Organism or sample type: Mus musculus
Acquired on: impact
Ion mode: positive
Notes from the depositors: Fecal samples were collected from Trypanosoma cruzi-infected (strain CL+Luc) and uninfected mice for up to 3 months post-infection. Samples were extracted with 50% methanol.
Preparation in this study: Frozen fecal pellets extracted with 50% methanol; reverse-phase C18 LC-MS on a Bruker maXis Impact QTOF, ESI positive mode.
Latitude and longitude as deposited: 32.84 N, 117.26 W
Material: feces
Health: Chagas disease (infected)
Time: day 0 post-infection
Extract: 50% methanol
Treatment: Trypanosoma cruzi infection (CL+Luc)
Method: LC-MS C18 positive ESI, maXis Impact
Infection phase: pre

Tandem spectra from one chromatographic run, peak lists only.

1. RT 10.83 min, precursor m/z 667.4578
117.097	6
175.138	5
233.181	3
313.202	3
351.229	4
380.249	6
389.254	9
409.269	8
409.771	4
438.290	8
438.794	5
447.294	12
467.313	8
467.814	4
496.334	6
505.337	11
525.354	5
554.374	4
563.380	8
621.419	11
622.422	3
667.457	100

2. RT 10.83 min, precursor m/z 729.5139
115.082	29
117.097	81
175.138	57
186.130	30
380.251	27
389.253	46
405.249	39
409.270	27
447.297	39
467.312	28
475.308	30
504.328	38
505.338	37
563.375	35
621.420	45
679.461	38
695.453	38
726.163	69
726.494	100
726.824	44
727.477	51
727.979	37

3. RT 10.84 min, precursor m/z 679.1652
117.097	94
175.138	74
375.238	69
380.249	70
389.252	79
409.270	65
431.282	78
433.278	93
438.291	75
447.295	100
460.302	77
467.311	70
489.323	73
491.321	67
496.332	64
505.337	79
549.363	69
563.377	78
607.404	80
621.420	93
665.446	83
677.460	85

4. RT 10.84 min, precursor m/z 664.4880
117.097	66
175.139	48
186.130	35
233.179	33
313.202	40
380.249	65
389.253	91
409.271	73
438.289	81
438.792	38
447.295	96
467.311	91
467.813	40
496.333	76
496.836	41
505.337	100
525.353	57
554.372	33
563.377	89
621.420	93
622.425	30
662.784	34

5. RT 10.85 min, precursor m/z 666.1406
117.098	55
157.128	26
175.139	35
186.130	30
233.180	29
313.203	27
371.245	25
380.250	40
389.254	75
409.270	63
409.772	26
438.292	64
438.793	31
447.296	100
467.314	56
467.815	30
496.332	45
505.337	81
525.354	34
563.378	70
621.420	68
622.424	26

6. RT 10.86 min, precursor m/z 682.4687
117.097	5
375.238	4
389.255	4
402.262	3
409.272	4
431.285	5
433.281	5
438.290	4
447.295	6
460.304	5
467.312	4
489.323	5
491.321	4
505.336	5
563.379	5
607.405	5
621.419	4
665.446	5
679.462	6
680.468	5
680.721	5
682.468	100

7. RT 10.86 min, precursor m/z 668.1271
117.098	7
175.138	6
186.129	5
380.250	9
389.254	11
409.271	11
409.771	5
438.292	13
438.794	6
447.297	14
467.312	12
467.815	6
496.332	9
496.836	5
505.337	12
525.355	6
554.373	5
563.380	11
621.420	11
622.425	5
666.454	5
668.128	100

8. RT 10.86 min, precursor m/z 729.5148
115.081	53
117.097	99
157.129	85
175.139	95
388.247	60
389.254	56
405.250	75
409.269	66
417.270	59
446.286	63
447.296	100
467.311	57
475.310	57
504.331	72
505.336	76
563.377	83
621.418	80
679.463	79
695.457	76
726.157	58
726.495	72
727.478	60

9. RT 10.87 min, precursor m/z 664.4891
117.097	57
175.138	46
186.129	30
233.180	32
313.203	33
351.229	32
371.245	34
380.250	52
389.254	80
409.272	66
409.772	27
438.292	70
438.792	27
447.295	100
467.312	68
467.815	31
496.333	61
505.337	93
525.353	40
554.374	32
563.380	75
621.421	89

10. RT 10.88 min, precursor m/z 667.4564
117.097	6
175.138	4
313.203	4
351.229	4
380.248	6
389.253	9
409.269	8
409.773	3
438.290	9
438.792	4
447.295	12
467.311	8
467.813	4
496.333	6
496.834	3
505.335	10
525.352	5
554.372	3
563.377	9
564.382	3
621.419	10
667.457	100

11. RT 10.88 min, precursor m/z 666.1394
117.097	53
157.128	29
175.138	44
186.129	27
233.179	27
313.201	35
371.243	27
380.249	44
389.252	76
409.270	58
438.291	67
438.793	29
447.293	100
448.298	28
467.310	60
467.815	31
496.332	48
505.336	77
525.355	36
563.376	74
621.420	75
622.424	27

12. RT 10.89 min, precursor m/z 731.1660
117.097	5
157.128	3
175.138	4
388.245	4
389.253	4
405.248	3
409.267	4
417.268	5
438.291	6
446.288	5
447.295	5
463.289	3
475.307	5
504.329	5
505.335	5
533.350	4
562.370	3
563.377	4
621.419	5
679.463	4
695.455	4
731.164	100

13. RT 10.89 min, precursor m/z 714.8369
99.087	43
115.081	40
117.096	63
175.138	69
389.256	50
409.270	55
419.263	45
424.277	45
438.288	51
447.294	63
453.294	58
477.304	46
505.337	63
511.337	47
563.378	51
593.388	47
621.417	56
651.429	45
679.460	64
711.479	68
711.819	100
712.156	58

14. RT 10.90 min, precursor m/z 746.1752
117.098	9
157.127	5
175.137	6
380.248	7
389.254	6
409.270	6
409.771	5
410.261	6
438.290	7
439.283	6
447.293	8
468.304	7
497.324	7
497.822	5
505.337	7
507.316	5
526.343	7
584.381	5
679.463	5
737.502	7
739.486	5
746.176	100

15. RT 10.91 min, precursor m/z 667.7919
117.097	4
175.138	3
186.130	3
313.202	4
351.228	3
371.244	3
380.249	5
389.253	8
409.270	7
409.773	3
438.289	7
438.791	3
447.295	10
467.311	7
467.815	4
496.332	5
496.834	3
505.335	8
525.353	4
563.377	8
621.420	9
667.791	100

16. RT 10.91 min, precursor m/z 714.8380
117.097	100
157.128	48
175.138	90
389.254	61
409.271	53
419.263	68
424.275	55
438.290	51
447.295	73
453.296	70
477.305	61
482.314	46
505.336	61
535.345	51
563.376	59
593.386	51
621.418	73
651.428	65
679.458	52
709.469	62
711.482	54
711.818	54

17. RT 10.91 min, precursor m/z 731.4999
117.098	6
157.128	4
388.246	4
389.255	5
405.247	4
409.269	5
417.268	5
438.290	6
446.288	7
447.295	6
463.290	5
467.311	5
475.309	6
496.330	4
504.329	6
505.336	8
533.346	5
563.375	6
621.417	6
679.462	5
695.456	4
731.500	100

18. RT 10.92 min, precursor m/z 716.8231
117.097	7
175.138	5
380.250	5
389.253	8
395.253	7
409.269	5
419.263	6
424.274	8
438.292	7
447.294	8
453.296	8
467.311	6
477.303	5
482.316	7
505.337	6
511.338	6
621.418	8
679.460	6
709.468	7
714.235	6
714.480	6
716.823	100

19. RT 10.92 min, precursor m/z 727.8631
117.098	100
157.127	52
175.138	81
233.178	55
389.250	56
409.269	71
417.268	90
438.289	64
446.289	75
447.295	81
463.291	52
475.308	71
504.329	75
505.336	78
533.348	58
563.379	66
621.418	73
637.417	51
695.456	58
724.993	51
725.489	86
725.821	50

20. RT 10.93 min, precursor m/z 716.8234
117.097	9
175.137	6
380.247	6
389.254	8
395.254	6
409.269	6
419.264	6
424.275	8
438.290	7
447.294	7
453.296	8
467.310	7
482.314	7
496.331	6
505.335	7
511.339	6
563.376	6
621.419	7
679.458	8
709.472	7
714.483	5
716.824	100

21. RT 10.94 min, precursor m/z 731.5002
117.097	8
175.137	5
388.246	7
389.252	6
405.247	5
417.264	6
438.291	7
446.288	6
447.295	8
463.288	5
467.310	6
475.308	7
475.808	5
496.332	6
504.329	7
505.334	7
533.347	5
562.372	5
563.378	5
621.418	7
679.458	7
731.500	100

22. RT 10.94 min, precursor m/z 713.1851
117.097	82
175.138	73
233.179	53
389.253	64
395.255	84
409.266	65
419.264	65
424.275	87
438.290	94
447.293	91
453.297	100
467.311	65
477.303	59
482.317	88
505.332	71
511.338	70
535.346	54
563.377	68
621.414	82
651.432	69
679.459	72
709.472	87

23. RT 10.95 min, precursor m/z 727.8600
117.097	100
157.127	49
175.138	76
389.254	64
405.250	53
409.271	65
417.265	60
438.288	67
447.292	93
475.307	78
496.333	52
504.329	61
505.333	77
533.350	55
563.376	64
621.420	65
637.414	55
679.460	63
724.990	51
725.245	59
725.490	75
726.155	56

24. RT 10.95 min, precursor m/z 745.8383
99.087	5
117.097	8
157.127	4
175.138	7
351.228	5
381.241	4
389.253	6
409.266	5
410.261	5
438.289	6
439.282	7
447.295	7
468.299	6
496.331	4
497.325	5
505.338	5
526.346	5
555.363	4
679.461	5
737.503	6
739.486	4
745.841	100

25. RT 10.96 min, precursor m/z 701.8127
117.097	9
175.138	7
226.956	6
389.254	6
402.262	7
409.271	7
431.283	6
433.279	6
447.290	8
460.300	8
467.307	5
489.321	6
496.332	5
505.335	6
563.376	5
621.418	6
665.441	5
679.464	6
682.464	9
698.963	6
699.473	7
701.813	100

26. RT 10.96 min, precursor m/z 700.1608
99.087	39
117.097	60
175.137	39
226.956	34
389.253	45
402.263	36
409.269	50
431.281	41
433.277	38
447.295	54
467.310	39
491.321	37
505.332	36
563.376	48
607.406	35
621.419	43
665.446	33
679.459	45
696.809	64
697.143	100
697.478	70
698.450	80

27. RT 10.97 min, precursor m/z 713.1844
99.087	55
117.097	84
175.137	59
361.222	50
380.248	52
389.250	64
395.253	49
409.267	68
419.263	64
424.275	55
438.290	58
447.295	100
453.294	62
467.312	75
477.307	52
482.315	61
505.335	70
511.338	66
563.375	56
621.418	53
679.463	81
709.476	58

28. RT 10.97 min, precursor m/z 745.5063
117.097	11
157.125	9
233.180	7
381.239	7
389.253	8
409.268	7
431.281	6
438.289	8
439.283	12
447.295	14
467.310	8
468.301	7
497.319	7
505.333	9
563.376	7
584.383	7
621.417	8
679.455	7
737.505	9
742.753	7
743.008	9
745.506	100

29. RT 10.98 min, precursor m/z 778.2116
99.087	42
115.081	34
117.097	100
133.090	34
157.124	37
175.138	76
186.130	31
233.179	62
389.252	40
403.253	33
409.268	31
432.274	34
461.291	41
490.320	39
505.329	43
563.376	41
621.417	31
679.459	37
737.500	38
774.854	76
775.188	70
775.527	47

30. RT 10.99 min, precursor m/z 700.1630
99.087	48
117.097	100
175.138	57
375.237	49
389.253	68
409.269	56
431.281	64
433.278	70
438.292	63
447.293	74
460.303	54
489.322	46
491.322	45
505.339	58
525.348	45
563.377	59
607.403	46
621.418	51
679.462	65
697.142	50
697.470	48
698.451	66

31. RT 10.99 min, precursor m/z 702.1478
117.097	11
373.241	6
375.240	6
380.249	6
389.254	6
402.261	6
409.270	7
431.283	10
433.277	7
438.291	7
447.297	7
460.304	8
467.312	8
489.326	9
491.320	7
496.331	6
505.337	7
563.376	7
621.415	6
679.458	8
699.477	6
702.148	100

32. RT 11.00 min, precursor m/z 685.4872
117.098	8
175.138	8
409.271	11
438.293	8
447.295	16
467.314	8
496.330	8
505.334	13
525.350	9
563.378	8
621.420	10
667.458	17
667.792	13
679.460	8
681.954	11
682.132	47
682.201	15
682.466	100
682.703	10
682.803	53
683.138	25
683.470	13

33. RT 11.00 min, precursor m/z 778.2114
87.050	47
99.087	53
117.098	100
157.127	44
175.137	69
233.180	70
389.251	48
403.253	43
432.272	53
435.257	43
447.291	61
461.292	58
467.309	42
490.320	58
505.332	53
525.352	48
563.378	49
621.422	46
679.458	51
737.502	56
774.850	85
775.187	55

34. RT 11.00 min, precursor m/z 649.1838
115.082	5
117.097	6
157.129	4
374.231	5
380.248	5
410.256	6
417.271	5
438.292	6
446.288	4
447.293	5
453.299	5
468.309	5
490.320	5
496.333	7
504.331	7
511.842	5
519.339	4
555.377	4
577.366	4
646.429	4
647.430	16
649.183	100

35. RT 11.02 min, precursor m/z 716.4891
117.097	5
175.137	4
389.254	4
395.255	4
409.269	4
419.263	4
424.276	5
438.290	4
447.293	4
453.295	5
467.310	4
477.303	4
482.316	5
505.335	4
511.335	4
563.378	4
621.417	4
679.458	4
709.470	4
714.230	4
714.484	4
716.490	100

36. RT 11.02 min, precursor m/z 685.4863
115.081	15
117.097	23
175.138	23
380.249	19
389.252	21
409.269	28
438.289	20
447.295	36
467.311	22
496.332	19
505.335	26
563.375	26
621.417	24
667.457	26
667.787	20
679.461	30
680.464	15
682.132	56
682.206	26
682.464	100
682.801	55
683.136	26

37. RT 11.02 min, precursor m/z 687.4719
117.097	9
175.137	8
380.248	9
389.252	13
409.271	15
438.291	18
438.792	8
447.296	17
467.309	13
467.813	8
496.332	12
496.830	6
505.334	14
525.352	12
554.374	8
563.378	10
621.418	11
667.458	14
667.789	13
668.127	7
679.459	13
687.473	100

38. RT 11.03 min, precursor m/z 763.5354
99.087	81
115.082	64
117.097	93
157.128	63
175.138	79
186.130	59
233.177	77
410.260	60
438.287	56
439.282	55
447.294	60
468.301	72
505.337	59
526.343	62
584.384	58
621.415	68
679.462	81
737.505	78
760.179	88
760.515	100
760.851	76
761.523	61

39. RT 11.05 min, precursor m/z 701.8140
117.097	6
375.238	3
380.249	4
389.253	4
402.261	4
409.270	4
431.281	4
433.279	4
438.290	4
447.295	5
460.302	5
467.310	5
489.322	4
491.318	4
496.331	4
505.334	4
563.377	4
607.404	3
621.420	4
665.443	3
679.461	5
701.814	100

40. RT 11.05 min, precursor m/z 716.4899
117.096	4
389.252	4
395.254	4
409.269	5
424.276	4
447.294	4
453.295	5
467.308	3
482.319	4
505.333	4
511.336	4
540.359	4
563.377	4
593.386	3
621.421	4
651.426	4
679.461	5
709.472	6
713.982	4
714.233	6
714.482	4
716.489	100

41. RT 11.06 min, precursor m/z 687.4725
117.097	9
175.138	6
371.243	6
380.249	8
389.253	12
409.269	14
409.770	6
438.290	13
438.794	6
447.295	14
467.311	11
467.813	7
496.331	12
496.835	6
505.335	12
525.353	8
554.373	6
563.378	11
621.420	13
679.460	14
685.708	6
687.473	100

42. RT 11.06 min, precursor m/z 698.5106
117.097	43
380.248	46
389.253	46
402.263	52
409.270	47
431.282	58
433.278	43
438.290	57
447.293	60
460.303	59
489.324	46
496.331	46
505.335	53
563.379	52
621.419	49
665.446	45
679.460	51
695.229	78
695.478	68
696.463	57
696.714	100
696.964	81

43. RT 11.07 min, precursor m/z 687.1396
117.097	5
175.138	4
186.129	3
380.248	6
389.254	7
409.270	8
409.772	3
438.292	8
438.793	4
447.295	9
467.312	7
467.813	4
496.333	5
496.835	4
505.336	7
525.353	5
563.377	6
621.419	8
679.461	8
680.464	4
685.456	3
687.139	100

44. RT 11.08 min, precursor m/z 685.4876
117.097	64
175.138	57
186.129	43
313.202	42
380.249	61
389.254	75
409.270	76
409.772	39
438.292	79
438.792	44
447.295	98
467.312	72
467.813	35
496.330	57
505.336	94
525.352	46
563.376	78
621.421	83
622.422	34
679.461	100
680.465	36
682.465	42

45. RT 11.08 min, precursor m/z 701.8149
117.097	5
175.138	4
380.249	4
389.254	4
402.262	5
409.270	4
431.282	6
433.279	4
438.291	4
447.294	5
460.307	5
467.311	4
489.323	5
491.321	3
496.331	4
505.337	4
549.361	3
607.401	4
621.419	5
665.444	3
679.463	5
701.815	100

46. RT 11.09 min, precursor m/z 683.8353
117.097	64
175.138	48
233.179	34
313.203	39
351.229	38
380.249	52
389.253	79
409.271	82
409.771	34
438.291	97
438.792	36
447.294	100
467.312	79
467.813	45
496.335	63
496.833	34
505.337	85
525.354	47
554.372	36
563.378	86
621.419	79
679.462	99

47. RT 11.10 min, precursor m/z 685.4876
117.098	64
175.139	49
186.129	28
233.179	33
380.250	48
389.254	74
409.269	64
409.772	34
438.292	61
438.794	36
447.294	100
467.312	66
467.812	29
496.332	61
496.835	36
505.337	87
525.353	46
563.380	79
621.421	82
622.422	32
679.462	95
680.466	37

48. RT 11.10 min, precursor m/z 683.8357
117.097	54
175.139	49
186.130	33
313.202	31
351.228	31
380.249	60
389.254	76
409.270	87
409.771	35
438.291	90
438.793	39
447.295	91
467.311	74
467.814	35
496.332	69
505.336	80
525.353	43
554.374	30
563.378	68
621.419	70
679.462	100
680.468	32

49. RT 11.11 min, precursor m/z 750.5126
99.088	4
117.097	6
157.128	3
175.138	4
389.255	5
405.249	3
409.271	4
417.266	4
438.290	5
446.289	6
447.295	5
463.289	4
467.312	4
475.310	6
496.333	4
504.326	4
505.336	5
563.379	4
621.419	4
679.462	4
737.500	4
750.514	100

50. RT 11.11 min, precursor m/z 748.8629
99.086	50
117.097	100
157.128	55
175.139	79
388.247	49
389.254	49
405.249	49
417.266	50
446.287	70
447.295	61
467.312	55
475.309	63
496.332	56
504.332	54
505.335	80
533.351	54
563.377	64
621.417	50
679.462	59
695.453	52
737.503	53
745.839	58

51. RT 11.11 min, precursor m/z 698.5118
117.098	41
373.242	31
389.254	44
409.270	37
431.285	48
433.279	36
438.291	41
447.297	47
460.303	46
467.311	47
496.333	39
505.335	41
563.375	33
621.420	35
665.447	33
679.461	36
695.231	67
695.478	59
695.732	36
696.465	76
696.715	100
696.966	86

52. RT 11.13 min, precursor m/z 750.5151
99.087	4
117.097	5
175.138	4
388.251	4
409.269	4
417.266	4
438.289	4
446.290	5
447.294	5
467.311	4
475.312	5
475.812	3
496.334	4
504.332	6
505.342	5
533.353	5
563.378	3
621.418	3
679.465	4
695.459	4
737.501	4
750.515	100

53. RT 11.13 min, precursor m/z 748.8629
117.098	100
157.128	46
175.139	71
233.179	46
389.255	65
405.251	45
409.272	53
417.268	50
438.291	65
446.290	50
447.297	52
467.312	58
475.305	46
504.329	52
505.337	67
533.352	55
563.379	54
621.418	50
637.415	52
679.463	56
695.454	51
737.504	57

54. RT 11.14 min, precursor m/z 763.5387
99.089	60
115.080	39
117.097	100
175.139	83
233.181	47
380.248	42
389.253	35
409.271	36
438.289	48
439.280	46
467.313	42
468.299	46
497.319	49
505.340	39
526.345	53
563.381	39
565.361	36
621.415	43
679.463	44
681.445	37
737.507	41
739.485	43

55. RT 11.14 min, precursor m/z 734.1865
117.097	98
157.128	64
175.138	75
389.255	65
409.271	61
424.278	65
438.294	66
447.295	73
453.297	66
467.313	59
482.318	69
505.337	60
511.337	73
593.391	60
621.418	77
679.463	58
686.805	78
687.142	100
709.466	57
730.831	71
731.170	99
731.502	93

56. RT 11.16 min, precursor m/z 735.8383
117.097	6
157.128	4
389.255	4
409.270	5
419.265	4
424.276	4
438.294	5
447.295	6
453.295	4
453.797	4
467.313	5
477.308	4
482.317	6
496.333	5
511.340	5
525.354	4
563.379	4
621.419	5
679.462	5
687.140	4
709.474	4
735.839	100

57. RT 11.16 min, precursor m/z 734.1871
117.097	100
175.138	71
395.255	66
419.262	65
424.277	66
438.290	75
447.295	91
453.296	70
467.313	69
477.308	65
482.318	64
505.340	68
511.336	60
563.375	71
621.418	83
651.431	63
679.459	63
686.806	63
687.140	79
709.470	64
731.167	65
731.504	71

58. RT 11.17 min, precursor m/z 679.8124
117.098	81
157.128	32
175.138	79
186.129	28
233.179	40
313.205	29
331.214	34
371.243	30
380.248	38
389.255	80
409.271	55
438.292	79
447.296	100
467.311	63
496.333	58
505.337	92
525.352	38
563.378	72
621.422	69
676.965	30
677.219	30
677.411	40

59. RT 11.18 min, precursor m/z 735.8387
117.097	6
175.138	4
361.221	4
389.254	5
395.256	4
409.270	4
419.263	4
424.274	6
438.294	4
447.292	4
453.297	4
467.312	4
482.314	5
496.332	4
505.336	4
511.337	4
540.356	4
563.378	4
621.421	4
679.464	4
709.472	4
735.838	100

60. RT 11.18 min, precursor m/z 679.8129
117.097	59
157.128	25
175.138	47
186.130	30
233.179	28
313.203	22
371.243	27
380.248	30
389.254	48
409.271	40
438.288	52
447.296	100
467.313	56
496.333	43
505.336	63
525.354	35
563.378	60
564.382	22
621.418	62
677.215	22
677.408	40
677.455	24

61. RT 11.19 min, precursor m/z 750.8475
117.096	6
389.253	5
405.250	5
409.270	5
417.265	6
438.289	8
446.295	6
447.293	7
463.288	4
467.314	6
475.309	7
475.811	5
496.331	4
504.330	7
505.335	7
521.331	4
533.352	7
563.379	5
621.419	5
679.460	6
737.504	6
750.848	100

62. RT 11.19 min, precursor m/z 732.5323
117.097	90
157.127	63
175.138	84
233.179	61
380.250	61
389.253	59
395.255	76
409.270	85
419.263	76
424.273	83
438.291	100
447.295	89
453.295	77
467.312	72
477.306	58
482.316	91
505.338	82
511.338	61
621.419	60
651.434	69
679.464	72
709.472	59

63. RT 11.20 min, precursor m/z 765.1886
99.087	4
117.097	10
175.138	6
186.129	6
352.220	5
389.256	6
410.264	5
438.290	5
439.287	6
447.291	4
467.312	5
468.298	8
496.328	5
497.320	5
505.329	6
525.350	6
526.340	5
555.366	5
563.378	5
679.462	6
737.499	5
765.189	100
